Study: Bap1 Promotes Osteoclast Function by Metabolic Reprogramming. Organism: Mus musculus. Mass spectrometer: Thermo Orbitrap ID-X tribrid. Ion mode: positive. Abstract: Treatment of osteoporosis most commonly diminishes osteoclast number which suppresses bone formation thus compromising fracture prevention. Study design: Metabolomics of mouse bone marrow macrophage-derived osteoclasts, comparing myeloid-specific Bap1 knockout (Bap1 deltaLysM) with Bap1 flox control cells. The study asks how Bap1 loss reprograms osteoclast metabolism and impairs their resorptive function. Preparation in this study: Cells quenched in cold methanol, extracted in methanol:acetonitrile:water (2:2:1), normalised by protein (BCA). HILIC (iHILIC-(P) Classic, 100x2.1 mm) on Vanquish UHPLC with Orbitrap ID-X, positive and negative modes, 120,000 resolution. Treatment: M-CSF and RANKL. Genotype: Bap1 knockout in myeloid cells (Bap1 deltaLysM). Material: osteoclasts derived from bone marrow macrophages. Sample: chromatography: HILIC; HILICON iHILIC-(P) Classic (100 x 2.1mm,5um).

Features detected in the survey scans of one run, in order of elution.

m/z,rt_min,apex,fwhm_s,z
151.087,0.26,2.3e4,38,-
93.045,0.26,2.0e4,40,-
134.071,0.26,1.8e4,42,-
121.101,0.26,1.5e4,36,-
141.091,0.26,1.3e4,43,-
194.118,0.26,1.2e4,38,-
329.157,0.26,1.1e4,34,-
187.108,0.26,7.8e3,38,-
161.096,0.26,7.3e3,21,-
164.082,0.26,6.6e3,32,-
249.196,0.26,6.5e3,36,-
161.082,0.26,6.3e3,38,-
107.086,0.26,5.8e3,36,-
300.202,0.26,5.5e3,34,-
313.162,0.26,5.5e3,11,-
418.244,0.26,4.9e3,10,-
260.149,0.26,4.8e3,32,-
199.152,0.26,4.0e3,17,-
83.060,0.30,5.0e4,19,-
152.082,0.30,1.9e4,50,-
112.051,0.30,1.9e4,40,-
145.134,0.30,1.4e4,38,-
132.066,0.30,8.1e3,36,-
149.071,0.30,7.4e3,38,-
343.173,0.30,5.9e3,31,-
213.148,0.30,5.8e3,36,-
191.143,0.30,5.8e3,17,-
283.175,0.30,5.5e3,36,-
223.133,0.30,5.3e3,27,-
199.108,0.30,5.1e3,15,-
195.101,0.30,5.0e3,11,-
113.035,0.30,3.6e3,19,-
139.098,0.30,3.5e3,13,-
102.128,0.33,6.7e4,13,-
141.113,0.33,4.6e4,11,-
116.071,0.33,2.9e4,48,-
255.159,0.33,1.3e4,36,-
186.112,0.33,9.3e3,36,-
119.086,0.33,9.1e3,21,-
100.051,0.33,7.0e3,21,-
